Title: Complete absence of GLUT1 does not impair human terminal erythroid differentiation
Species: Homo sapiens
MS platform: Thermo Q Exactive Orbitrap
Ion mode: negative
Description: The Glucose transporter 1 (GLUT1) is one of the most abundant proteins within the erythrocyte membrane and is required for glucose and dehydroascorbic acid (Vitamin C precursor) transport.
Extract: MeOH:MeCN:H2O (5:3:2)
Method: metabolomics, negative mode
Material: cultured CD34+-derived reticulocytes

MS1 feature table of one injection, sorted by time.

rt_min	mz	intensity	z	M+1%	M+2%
4.75	177.985	2.8e3	-	-	-
4.75	191.107	2.2e3	-	-	-
4.75	158.943	1.9e3	-	-	-
4.75	217.002	1.8e3	-	-	-
4.75	326.878	1.6e3	-	-	-
4.75	131.016	1.3e3	-	-	-
4.75	140.985	3.5e3	-	-	-
4.75	684.173	1.5e3	-	-	-
4.75	250.145	1.5e3	-	-	-
4.75	216.017	1.4e3	-	-	-
4.75	256.913	1.3e3	-	-	-
4.76	158.892	9.0e3	-	-	-
4.76	198.931	2.4e3	-	-	-
4.76	176.948	1.4e3	-	-	-
4.77	134.972	1.7e4	-	-	-
4.77	156.894	1.4e4	-	-	-
4.77	87.007	1.3e4	-	-	-
4.77	118.925	9.0e3	-	-	-
4.77	112.003	1.8e3	-	-	-
4.77	186.063	1.7e3	-	-	-
4.77	211.133	1.7e3	-	-	-
4.77	269.249	1.6e3	-	-	-
4.77	172.889	1.5e3	-	-	-
4.77	368.893	1.5e3	-	-	-
4.77	221.913	1.3e3	-	-	-
4.77	139.002	1.3e3	-	-	-
4.78	78.957	1.2e4	-	-	-
4.78	239.077	2.2e3	-	-	-
4.79	290.924	2.0e3	-	-	-
4.79	147.027	1.8e3	-	-	-
4.79	268.942	1.7e3	-	-	-
4.79	176.883	1.5e3	-	-	-
4.79	189.030	1.4e3	-	-	-
4.79	731.176	1.4e3	-	-	-
4.80	150.888	6.8e3	-	-	-
4.80	264.926	1.5e3	-	-	-
4.80	84.007	1.4e3	-	-	-
4.81	157.086	2.1e4	-	-	-
4.81	118.925	8.9e3	-	-	-
4.81	144.065	2.1e3	-	-	-
4.81	176.858	1.7e3	-	-	-
4.81	83.049	1.7e3	-	-	-
4.81	198.917	1.7e3	-	-	-
4.81	168.972	1.6e3	-	-	-
4.81	180.957	1.5e3	-	-	-
4.81	207.945	1.4e3	-	-	-
4.81	217.853	1.4e3	-	-	-
4.81	87.007	1.1e4	-	-	-
4.81	140.985	3.0e3	-	-	-
4.81	200.949	1.4e3	-	-	-
4.81	109.028	1.3e3	-	-	-
4.81	187.013	1.3e3	-	-	-
4.82	166.974	1.5e3	-	-	-
4.83	158.938	1.3e3	-	-	-
4.83	210.848	1.3e3	-	-	-
4.84	817.158	1.7e3	-	-	-
4.84	150.946	1.5e3	-	-	-
4.84	299.044	1.4e3	-	-	-
4.85	230.045	1.6e3	-	-	-
4.86	91.029	2.8e3	-	-	-
4.86	747.137	2.5e3	-	-	-
4.86	248.895	1.4e3	-	-	-
4.87	134.972	1.4e4	-	-	-
4.87	158.892	7.7e3	-	-	-
4.87	161.913	2.2e3	-	-	-
4.87	214.939	2.0e3	-	-	-
4.87	293.176	1.7e3	-	-	-
4.87	152.034	1.4e3	-	-	-
4.87	138.940	1.4e3	-	-	-
4.87	133.013	1.4e3	-	-	-
4.87	140.984	1.8e3	-	-	-
4.88	445.085	1.7e3	-	-	-
4.88	158.081	1.3e3	-	-	-
4.89	149.023	1.9e3	-	-	-
4.89	302.939	1.5e3	-	-	-
4.89	805.105	1.3e3	-	-	-
4.90	581.140	1.8e3	-	-	-
4.91	641.126	1.7e3	-	-	-
4.91	328.984	1.7e3	-	-	-
4.91	150.008	1.7e3	-	-	-
4.91	268.942	1.7e3	-	-	-
4.92	138.018	9.1e3	-	-	-
4.92	158.892	7.5e3	-	-	-
4.92	150.888	7.2e3	-	-	-
4.92	170.045	1.5e3	-	-	-
4.92	144.073	1.4e3	-	-	-
4.92	315.894	1.3e3	-	-	-
4.93	392.938	1.8e3	-	-	-
4.93	224.915	1.6e3	-	-	-
4.93	894.158	1.5e3	-	-	-
4.93	656.160	1.5e3	-	-	-
4.93	176.894	1.3e3	-	-	-
4.93	118.925	6.7e3	-	-	-
4.93	160.938	1.4e3	-	-	-
4.93	290.924	1.3e3	-	-	-
4.95	144.065	1.9e3	-	-	-
4.96	184.985	1.7e3	-	-	-
4.96	139.002	1.4e3	-	-	-
4.97	288.888	1.3e3	-	-	-
4.98	164.034	1.9e3	-	-	-
5.00	134.972	1.5e4	-	-	-
